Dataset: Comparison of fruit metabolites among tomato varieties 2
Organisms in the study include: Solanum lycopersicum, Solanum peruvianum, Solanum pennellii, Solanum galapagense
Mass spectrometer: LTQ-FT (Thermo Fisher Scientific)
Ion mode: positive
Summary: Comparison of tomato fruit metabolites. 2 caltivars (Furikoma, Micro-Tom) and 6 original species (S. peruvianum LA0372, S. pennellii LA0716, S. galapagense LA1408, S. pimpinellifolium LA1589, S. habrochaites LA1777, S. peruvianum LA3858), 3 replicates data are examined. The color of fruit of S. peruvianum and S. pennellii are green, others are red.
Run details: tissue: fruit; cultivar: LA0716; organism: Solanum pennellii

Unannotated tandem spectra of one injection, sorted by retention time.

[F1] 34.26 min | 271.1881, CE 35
+++ [above 20% of base peak]: 159.1671 243.1637 253.1122
++ [5-20%]: 120.9400 148.9776 158.1451 169.9281 195.0406 215.1560 230.1119
+ [below 5%]: 120.1177 145.0739 211.2544 240.2984 254.0656

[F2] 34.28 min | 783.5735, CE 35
+++ [above 20% of base peak]: 258.2495 502.2819 503.3209 520.4701 521.2911 539.1888 553.6186 621.4991 637.5347 652.3216
++ [5-20%]: 508.3719 671.4641 687.0561 765.2819

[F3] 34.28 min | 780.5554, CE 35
+++ [above 20% of base peak]: 492.3883 500.2116 502.4127 518.2983 558.9299 721.2637
++ [5-20%]: 385.2556 425.1567 454.3787 456.0203 464.3251 520.4478 551.4906 574.3370 597.4467 681.4885 683.5954 693.0452 697.2936 741.6137 753.7374 762.0458

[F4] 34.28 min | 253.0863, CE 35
+++ [above 20% of base peak]: 151.0160
++ [5-20%]: 129.0810 197.1856 225.0372 235.1185 238.1534
+ [below 5%]: 169.2055 179.0709

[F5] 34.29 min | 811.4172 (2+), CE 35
+++ [above 20% of base peak]: 680.2495 736.7719 737.4691 788.5477
++ [5-20%]: 666.1507 666.9216 680.9877 723.0129 793.7308 802.2031 1066.4512 1164.4744 1165.4783 1222.5007
+ [below 5%]: 728.0098 789.3947 995.4551 1065.4736 1067.6066 1166.4387 1221.4951 1223.6473

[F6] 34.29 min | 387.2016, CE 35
+++ [above 20% of base peak]: 127.0040 197.0935 266.8738 285.1951 299.1724
++ [5-20%]: 131.1329 210.9541 215.0939 281.0147
+ [below 5%]: 263.0547 296.3627 369.1497

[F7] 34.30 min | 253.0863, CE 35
+++ [above 20% of base peak]: 151.0605 238.1473
++ [5-20%]: 129.0578 225.1477 239.0850
+ [below 5%]: 77.0071 94.8602 103.0309 107.1139 151.9547 157.0613 167.1694 182.1835 190.0938 197.2133 198.1485

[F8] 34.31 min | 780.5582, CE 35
+++ [above 20% of base peak]: 393.2559 460.3452 469.3121 500.2685 502.4967 518.1492 519.9396 602.4757 697.5760 764.2054
++ [5-20%]: 443.3836 509.2771 531.6007 552.4167 553.5716 590.4433 597.2375 680.2137 735.0900 763.0300
+ [below 5%]: 650.4619

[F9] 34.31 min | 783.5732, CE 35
+++ [above 20% of base peak]: 464.9265 502.3106 503.2853 520.3882 521.2704 547.1369 576.4179 621.4694 751.7103 760.3171
++ [5-20%]: 383.3746 469.3792 472.7320 486.4599 554.2092 600.4160 646.3139 650.3278 702.4349 704.8235 745.8903 765.3382

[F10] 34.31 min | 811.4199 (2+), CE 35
+++ [above 20% of base peak]: 680.2188 736.7693 737.4486 788.5060
++ [5-20%]: 666.2593 680.9633 723.0131 793.9771 1066.4811 1164.5737 1165.4777 1166.4827 1222.4836
+ [below 5%]: 308.2343 666.9660 727.8625 793.3195 801.9254 995.3030 1065.4167 1221.5535 1223.6299

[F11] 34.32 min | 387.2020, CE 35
+++ [above 20% of base peak]: 127.1255 196.9961 285.0706 299.0821
++ [5-20%]: 131.0558 210.9702 215.1178 266.8781 280.9008
+ [below 5%]: 145.1262 369.0075 378.1692

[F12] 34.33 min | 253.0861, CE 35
+++ [above 20% of base peak]: 151.1729
++ [5-20%]: 129.1619 169.1303 225.1747 238.0795
+ [below 5%]: 119.0147 152.1224 167.1902 239.0546

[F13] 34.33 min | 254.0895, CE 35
+++ [above 20% of base peak]: 151.0376 152.0992 239.1151
++ [5-20%]: 129.0719 130.0464 226.2457
+ [below 5%]: 155.0462 167.0283 168.1544 170.1618 192.0632 197.2341 198.0007 212.0037 240.0740

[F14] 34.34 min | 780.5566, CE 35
+++ [above 20% of base peak]: 380.3950 382.3295 469.3689 500.2288 502.4083 518.3647 520.3455 618.1707 697.4489
++ [5-20%]: 338.8036 444.4313 550.3384 551.3989 568.4676 582.5292 595.4285 643.9312 674.4477 698.4822 736.7981 737.6870 741.4183

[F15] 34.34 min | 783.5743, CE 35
+++ [above 20% of base peak]: 493.7018 502.3543 503.4849 521.1752 755.6463
++ [5-20%]: 368.1228 472.2299 520.3942 611.9049 621.2913 685.3738 714.2646 745.1777 750.7649 763.3747
+ [below 5%]: 569.4113 576.2420 727.5139

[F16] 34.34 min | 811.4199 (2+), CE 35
+++ [above 20% of base peak]: 680.2354 736.7855 737.4612 788.4916 1165.5066
++ [5-20%]: 666.3958 680.8554 723.0342 793.4793 802.2219 1065.3669 1066.4048 1164.4867 1166.5582 1222.5024
+ [below 5%]: 681.4822 727.8399 728.4998 794.2491 995.5147 1067.5259 1221.5339

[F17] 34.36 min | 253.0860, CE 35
+++ [above 20% of base peak]: 151.0902
++ [5-20%]: 129.1324 166.2135 237.9885 239.1716
+ [below 5%]: 169.1005 185.2056 211.2198

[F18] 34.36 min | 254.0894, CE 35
+++ [above 20% of base peak]: 150.9962 152.0720 226.2206 239.0797
++ [5-20%]: 130.0817 153.0142 167.8769
+ [below 5%]: 185.1282 191.1078 240.2852

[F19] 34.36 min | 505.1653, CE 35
+++ [above 20% of base peak]: 163.0519 215.1340 253.0611 325.2544 407.2534 416.4919 459.2491 460.2680 487.2492
++ [5-20%]: 187.2150 233.1452 251.1950 306.8415 316.8802 335.9863 345.0895 386.9825 431.4274 434.2830 461.0007 474.6557 476.8277

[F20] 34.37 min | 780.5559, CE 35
+++ [above 20% of base peak]: 436.3346 469.9391 500.5756 502.2849 518.4406 520.2326 553.4639 582.3937 697.4308 744.3251 758.8729
++ [5-20%]: 365.1232 479.3392 485.4255 551.0206 567.3843 576.2374 597.5355 635.5301 664.1870 729.5360 762.2999

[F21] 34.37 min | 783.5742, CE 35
+++ [above 20% of base peak]: 471.4245 502.5193 503.4568 520.3569 521.4682 752.5081 765.5201
++ [5-20%]: 316.0816 500.3290 583.1622 642.3252 643.2938 651.9942 671.5358 684.4756 694.5661 705.1918 723.9061 747.1027 763.0730
+ [below 5%]: 600.5569

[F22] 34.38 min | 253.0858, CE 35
+++ [above 20% of base peak]: 151.1109
++ [5-20%]: 129.1558 167.0382 197.1678 225.2782 238.0784 239.1203
+ [below 5%]: 226.0011

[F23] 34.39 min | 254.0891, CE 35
+++ [above 20% of base peak]: 151.0826 152.1086 226.1499 239.2086
++ [5-20%]: 129.0441 130.0165 153.1149 198.0805 208.0119 240.1845
+ [below 5%]: 105.0550 148.0177 166.0597 167.1922 168.0182 170.1217 184.1640 209.9349 212.0197 238.2078

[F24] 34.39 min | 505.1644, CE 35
+++ [above 20% of base peak]: 253.2463
++ [5-20%]: 325.2816 326.2224 445.2319 469.1527 487.3670
+ [below 5%]: 233.2788 286.3413 313.7192 329.0961 331.3596 343.1338 346.2102 363.1473 402.9582 409.9492 412.1411 419.2635 458.8422 460.4003 479.9287 486.6798

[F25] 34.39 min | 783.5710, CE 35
+++ [above 20% of base peak]: 502.3859 503.4514 520.3294 521.5455
++ [5-20%]: 406.2040 446.0930 531.6443 599.7834 621.2272 642.3687 685.3629 688.9907 728.8796 765.3199 766.6021
+ [below 5%]: 666.2347 747.2820

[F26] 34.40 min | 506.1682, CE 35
+++ [above 20% of base peak]: 253.2311 254.2213 313.1730 443.2808 445.2751 488.4767
++ [5-20%]: 225.0246 269.2560 309.3257 317.3328 401.9841 408.3163 416.4148 424.8177 432.8716 439.1508 460.2968 464.7063 469.4623 470.2394 475.7439 484.1133

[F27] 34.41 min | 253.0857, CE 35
+++ [above 20% of base peak]: 151.0406
++ [5-20%]: 152.0940 225.0892 238.1321
+ [below 5%]: 129.1402 179.1230 197.1666 239.1229

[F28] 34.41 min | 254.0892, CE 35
+++ [above 20% of base peak]: 151.0135 152.0912 239.1704
++ [5-20%]: 128.9751 130.1162 153.1359 236.0701
+ [below 5%]: 168.0624 192.2315 208.2148 225.7626 227.0090

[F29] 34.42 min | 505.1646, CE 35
+++ [above 20% of base peak]: 194.9162 253.1497 325.3110 417.4745 468.5674 482.2267 486.2473 487.4502
++ [5-20%]: 184.8873 186.0111 210.1289 215.1837 231.2115 271.0974 307.2827 317.3417 377.0580 383.2614 419.3825 431.3542 447.4930 489.4210

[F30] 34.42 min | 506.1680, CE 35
+++ [above 20% of base peak]: 253.0978 254.1088
+ [below 5%]: 215.2236 380.2282 487.2931 488.3128

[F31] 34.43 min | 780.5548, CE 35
+++ [above 20% of base peak]: 500.3580 502.3901 520.5303 591.5347 697.5568 762.7073
++ [5-20%]: 326.2250 453.2728 455.3209 456.3497 481.2690 492.2789 505.3165 518.1146 528.6003 551.7302 556.1813 567.3192 568.2059 597.6147 721.5065 763.4110

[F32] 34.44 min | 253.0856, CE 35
+++ [above 20% of base peak]: 151.1319
++ [5-20%]: 129.0545 152.1890 197.0523 225.2811 238.0892 239.1200
+ [below 5%]: 129.8800 167.1651 169.1197 185.1558

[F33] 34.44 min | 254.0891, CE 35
+++ [above 20% of base peak]: 151.0785 152.1274
++ [5-20%]: 129.0978 130.1032 168.1511 198.0415 226.2290
+ [below 5%]: 103.9934 119.0383 131.0836 153.1492 156.1811 167.1325 183.0638 240.1507

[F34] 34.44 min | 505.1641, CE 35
+++ [above 20% of base peak]: 253.1478 325.3455 486.8490
++ [5-20%]: 184.2071 215.2539 249.1171 269.1879 307.1528 308.7827 338.9245 342.1484 381.1427 407.9174 459.0103 461.1688
+ [below 5%]: 180.9787 225.0381 232.9958 237.1201 257.0732 318.1736 469.1649

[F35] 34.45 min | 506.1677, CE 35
+++ [above 20% of base peak]: 253.0802 254.1014
++ [5-20%]: 431.1915 488.5013
+ [below 5%]: 184.1620 237.1873 325.1797 356.1133 407.4446 415.8842 424.3541 434.2261 477.4398 496.1264 496.9997

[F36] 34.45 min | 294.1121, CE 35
+++ [above 20% of base peak]: 249.0596
++ [5-20%]: 145.1926 199.1763 205.2144 208.0800 249.9978 265.9426 273.0135 276.2939 277.3423
+ [below 5%]: 165.2143 184.1707 212.2561 274.1727

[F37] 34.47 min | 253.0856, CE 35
+++ [above 20% of base peak]: 151.1607
++ [5-20%]: 129.1541 152.1082 225.0863 238.2009
+ [below 5%]: 197.0288 239.0674

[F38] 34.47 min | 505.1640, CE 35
+++ [above 20% of base peak]: 183.9646 192.1954 253.3121 372.7527 419.1827 438.8407 487.3266
++ [5-20%]: 157.1105 167.1838 215.1522 250.3093 279.1607 288.8361 325.0172 353.2178 355.3937 361.2466 384.9920 413.4491 423.3480 431.3458 462.4233

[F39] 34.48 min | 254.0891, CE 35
+++ [above 20% of base peak]: 151.0437 152.1140
++ [5-20%]: 110.0927 129.0324 153.0551 170.1488 198.1402 226.2005 239.0700
+ [below 5%]: 105.0571 130.1271 167.2037 168.1731 192.0730 197.1494

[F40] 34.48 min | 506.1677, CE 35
+++ [above 20% of base peak]: 253.1280 254.2233
++ [5-20%]: 487.4977 488.2840
+ [below 5%]: 184.0599 404.1075 408.2935 424.3589 462.4066

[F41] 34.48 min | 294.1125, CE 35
+++ [above 20% of base peak]: 249.0209 272.9841
++ [5-20%]: 238.2562 243.7985 276.3041
+ [below 5%]: 95.0957 179.0470 187.0212 192.1185 195.1433 222.2810 253.2512 257.9826 285.0582

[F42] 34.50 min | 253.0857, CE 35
+++ [above 20% of base peak]: 151.1367
++ [5-20%]: 128.9999 152.1648 185.1005 225.1240 238.2227
+ [below 5%]: 147.1591 167.1062 197.2075 226.1626

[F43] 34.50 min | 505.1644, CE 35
+++ [above 20% of base peak]: 184.1218 253.1797 366.0289 487.2751
++ [5-20%]: 165.0916 269.1332 289.2444 357.1752 398.9539 400.3548 406.9559 419.0903 444.3151 445.3359 446.1798 449.4334 476.8498 487.8960
+ [below 5%]: 280.2780 407.7383

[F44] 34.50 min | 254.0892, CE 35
+++ [above 20% of base peak]: 150.9791 152.1096 239.0873
++ [5-20%]: 129.0827 130.0191 168.1842 186.1056 225.8917 254.0892
+ [below 5%]: 103.1133 104.1142 156.1375 169.0124 170.1191 184.1722 238.1026 240.0939

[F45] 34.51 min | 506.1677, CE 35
+++ [above 20% of base peak]: 253.1527 254.1822
++ [5-20%]: 184.1496 487.3424
+ [below 5%]: 377.9445 403.9574 407.4195 417.8255 460.2842 478.2931 488.4066

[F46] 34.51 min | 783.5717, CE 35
+++ [above 20% of base peak]: 502.5162 503.5091 520.3795 583.4085 631.2896 765.4758
++ [5-20%]: 450.3670 453.5405 473.1793 501.5262 521.4493 537.3408 573.8387 621.2534 637.2570 695.2988 723.2740 724.6052 740.2962 755.5703
+ [below 5%]: 471.0542

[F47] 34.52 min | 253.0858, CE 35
+++ [above 20% of base peak]: 151.1141 238.1495
++ [5-20%]: 129.1502 152.0759 179.0689 197.0899 225.0628
+ [below 5%]: 102.8912 167.0384 239.1714

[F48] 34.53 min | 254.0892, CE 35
+++ [above 20% of base peak]: 151.0495 152.1380 239.1641
++ [5-20%]: 130.1460 153.0965 156.1318 168.2203 186.2311 198.2204 238.1134
+ [below 5%]: 105.1195 129.0113 180.1660 184.1594 197.2132 213.2613 225.1182

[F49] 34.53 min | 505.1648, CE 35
+++ [above 20% of base peak]: 253.2516 340.3125 486.4189 487.3682
++ [5-20%]: 209.1691 233.2462 276.0852 299.1254 317.0519 325.3167 351.3195 355.1382 356.7180 400.3486 407.3068 417.1314 418.2540 424.5188 445.2380 459.0900 477.3928 478.3971

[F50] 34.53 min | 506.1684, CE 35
+++ [above 20% of base peak]: 253.1104 254.0073 488.5804
++ [5-20%]: 193.0912 285.1115 334.2679 342.2897 379.3601 382.9982 402.9854 410.1756 416.1911 428.2920 443.0202 447.6806 462.4922 464.2114 487.3908
+ [below 5%]: 185.7927 206.1917 356.0906 424.7099

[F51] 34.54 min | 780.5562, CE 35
+++ [above 20% of base peak]: 485.1084 490.0350 500.3402 502.5679 518.4340 520.3703 553.6035 710.6559 762.6116
++ [5-20%]: 302.1624 338.1383 454.1200 471.2932 525.5611 533.3506 551.6419 562.7830 581.9066 595.4185 618.2103 651.5378 765.9124

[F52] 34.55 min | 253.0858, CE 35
+++ [above 20% of base peak]: 151.0853 238.1479
++ [5-20%]: 129.1199 167.1677 185.0447 197.1119 225.1110
+ [below 5%]: 101.0128 123.0669 130.1017 151.9233 178.1883 182.9550 208.0883

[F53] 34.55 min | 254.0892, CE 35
+++ [above 20% of base peak]: 129.1175 151.1613 239.1525
++ [5-20%]: 130.1593 153.0440 155.0614 168.0719 180.1839 186.2376 198.0982 218.0549 240.0341
+ [below 5%]: 124.1568 147.1474 147.8858 166.0692 170.1908 179.2108 198.8712

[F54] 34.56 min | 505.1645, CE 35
+++ [above 20% of base peak]: 253.1484 424.2699
++ [5-20%]: 444.3881 486.5759 487.4679
+ [below 5%]: 162.8563 184.1412 206.0582 233.1628 317.2051 325.3371 356.8268 399.3000 419.0157 445.3398 458.7766 477.1646 495.4601

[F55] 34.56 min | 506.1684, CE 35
+++ [above 20% of base peak]: 260.9679 317.2344 386.2547 410.4067 416.1331 418.2822 424.8510 432.5067 441.1758 443.1331 459.8721 487.5234 488.3074 489.3965 500.2301
++ [5-20%]: 175.0834 197.0258 197.9978 262.2693 285.2898 325.2483 341.1658

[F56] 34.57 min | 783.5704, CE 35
+++ [above 20% of base peak]: 502.1953 503.3815 520.5515 607.9131 621.5337 652.8856
++ [5-20%]: 345.2468 487.3126 508.6011 519.8313 521.5494 525.2791 570.4547 599.5546 600.4173 681.3961 695.4956 699.3183 739.8414 751.8541 765.6336

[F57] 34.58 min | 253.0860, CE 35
+++ [above 20% of base peak]: 151.0482
++ [5-20%]: 152.1692 185.0462 225.1683 238.2098 239.0871
+ [below 5%]: 95.0610 129.0356 166.9883 204.8754

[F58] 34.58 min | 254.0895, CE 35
+++ [above 20% of base peak]: 151.1898 152.1692 239.0449
++ [5-20%]: 129.1005 130.0453 153.0463 167.1819 180.1115 186.2036 195.2065
+ [below 5%]: 105.9780 172.2085 179.1427 210.1433 239.9119 252.2990

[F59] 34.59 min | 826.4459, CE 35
+++ [above 20% of base peak]: 308.2281 681.4805 696.2859 735.3234 752.3102 752.9431 794.5402 803.6916 808.5295
++ [5-20%]: 299.2223 408.4090 472.3481 525.1972 571.0516 632.8601 637.4747 680.3084 686.0156 744.8425 768.3277 785.6127 809.3717

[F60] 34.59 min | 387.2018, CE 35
+++ [above 20% of base peak]: 127.0575 197.0182 285.2079 299.0915
++ [5-20%]: 211.0235
+ [below 5%]: 131.1128 215.1310 266.8773 280.8503 317.1643

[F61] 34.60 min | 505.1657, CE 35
+++ [above 20% of base peak]: 162.9965 325.0354 367.2789 445.4514 449.3943 459.0152 486.3712 487.1547
++ [5-20%]: 313.2618 317.3094 434.7531 444.1858 460.3994

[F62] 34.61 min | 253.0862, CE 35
+++ [above 20% of base peak]: 151.0360
+ [below 5%]: 179.0404 225.0881 234.9623

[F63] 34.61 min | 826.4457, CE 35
+++ [above 20% of base peak]: 666.0510 679.9086 681.8961 687.9286 696.1835 744.6407 752.0740 752.7165 794.4819 795.2001 808.3693 809.6206
++ [5-20%]: 492.5801 502.4971 534.9302 627.1736 632.7881 680.5798 684.2537 686.5192 735.3069 795.8780
